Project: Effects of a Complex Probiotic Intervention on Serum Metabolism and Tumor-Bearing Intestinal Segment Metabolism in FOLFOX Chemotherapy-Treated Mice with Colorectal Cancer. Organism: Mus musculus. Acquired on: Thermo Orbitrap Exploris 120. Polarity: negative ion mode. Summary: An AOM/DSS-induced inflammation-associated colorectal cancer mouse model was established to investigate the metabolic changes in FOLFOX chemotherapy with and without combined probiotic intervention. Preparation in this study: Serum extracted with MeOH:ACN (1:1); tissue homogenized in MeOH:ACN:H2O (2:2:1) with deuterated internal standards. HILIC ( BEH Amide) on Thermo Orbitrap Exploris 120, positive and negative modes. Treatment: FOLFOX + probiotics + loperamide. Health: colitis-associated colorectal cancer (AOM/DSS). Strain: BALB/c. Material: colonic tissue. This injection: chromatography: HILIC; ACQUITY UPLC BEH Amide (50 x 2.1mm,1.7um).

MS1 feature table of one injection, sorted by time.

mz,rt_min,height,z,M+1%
820.395,1.76,4.6e5,-,-
893.549,1.76,4.5e5,1,57
375.041,1.76,4.2e5,-,-
451.080,1.76,4.1e5,-,-
299.046,1.76,4.0e5,-,-
203.022,1.76,3.8e5,-,-
540.164,1.76,3.6e5,-,-
315.020,1.76,3.5e5,-,-
604.322,1.76,3.4e5,-,-
577.117,1.76,3.1e5,-,-
373.052,1.76,3.1e5,-,-
315.037,1.76,3.1e5,-,-
468.106,1.76,3.0e5,-,-
564.365,1.76,3.0e5,-,-
897.587,1.76,2.9e5,1,74
931.526,1.76,2.8e5,-,-
933.545,1.76,2.7e5,-,-
895.566,1.76,2.5e5,-,-
398.078,1.76,2.2e5,-,-
352.993,1.76,2.1e5,-,-
307.075,1.76,2.0e5,-,-
101.020,1.76,1.8e5,-,-
644.355,1.76,1.5e5,-,-
528.307,1.77,1.3e6,1,32
583.335,1.77,8.2e5,1,23
98.394,1.77,7.4e5,-,-
740.369,1.77,7.2e5,-,-
229.155,1.77,7.0e5,-,-
485.090,1.77,6.5e5,-,-
867.536,1.77,6.0e5,1,53
488.312,1.77,5.4e5,-,-
556.316,1.77,4.9e5,-,-
742.384,1.77,3.9e5,-,-
798.411,1.77,3.2e5,-,-
86.024,1.77,3.0e5,-,-
619.371,1.77,2.0e5,-,-
558.334,1.77,1.8e5,-,-
234.975,1.77,1.8e5,-,-
119.016,1.77,1.8e5,-,-
158.988,1.77,1.8e5,-,-
328.235,1.77,1.4e5,-,-
911.559,1.78,1.4e6,1,40
386.075,1.78,6.4e5,-,-
526.293,1.78,6.1e5,-,-
654.323,1.78,4.8e5,-,-
541.323,1.78,4.6e5,-,-
547.274,1.78,4.0e5,-,-
95.025,1.78,3.8e5,-,-
423.153,1.78,3.5e5,-,-
843.537,1.78,3.3e5,-,-
454.118,1.78,3.3e5,-,-
486.297,1.78,3.1e5,-,-
563.248,1.78,2.7e5,-,-
656.338,1.78,2.5e5,-,-
189.112,1.78,1.7e5,-,-
98.506,1.79,8.6e5,-,-
913.575,1.79,7.4e5,1,52
73.029,1.79,7.4e5,-,-
967.549,1.79,6.0e5,1,48
98.171,1.79,5.3e5,-,-
693.380,1.79,5.0e5,-,-
630.384,1.79,4.9e5,-,-
142.025,1.79,4.6e5,-,-
134.047,1.79,4.5e5,-,-
554.302,1.79,4.2e5,1,35
544.299,1.79,3.5e5,1,33
1035.628,1.79,3.4e5,1,53
286.103,1.79,3.4e5,-,-
970.522,1.79,3.4e5,-,-
111.947,1.79,3.3e5,-,-
202.025,1.79,3.1e5,-,-
666.360,1.79,3.1e5,-,-
983.523,1.79,3.0e5,-,-
388.178,1.79,2.6e5,-,-
98.282,1.79,2.4e5,-,-
360.158,1.79,2.3e5,-,-
104.034,1.79,2.3e5,-,-
161.035,1.79,2.2e5,-,-
98.618,1.79,2.1e5,-,-
294.077,1.79,1.6e5,-,-
596.285,1.80,1.5e6,1,29
293.175,1.80,1.1e6,1,25
977.586,1.80,9.4e5,1,63
612.258,1.80,8.5e5,1,23
450.297,1.80,7.2e5,1,28
599.259,1.80,6.6e5,1,36
615.233,1.80,6.3e5,-,-
226.082,1.80,5.6e5,-,-
581.320,1.80,5.6e5,-,-
247.111,1.80,4.3e5,-,-
1033.614,1.80,4.2e5,1,74
588.214,1.80,4.0e5,-,-
112.040,1.80,2.5e5,-,-
220.061,1.80,2.5e5,-,-
118.014,1.80,2.4e5,-,-
243.134,1.80,2.1e5,-,-
74.024,1.80,1.8e5,-,-
236.104,1.80,1.6e5,-,-
636.423,1.80,1.6e5,-,-
209.045,1.80,1.4e5,-,-
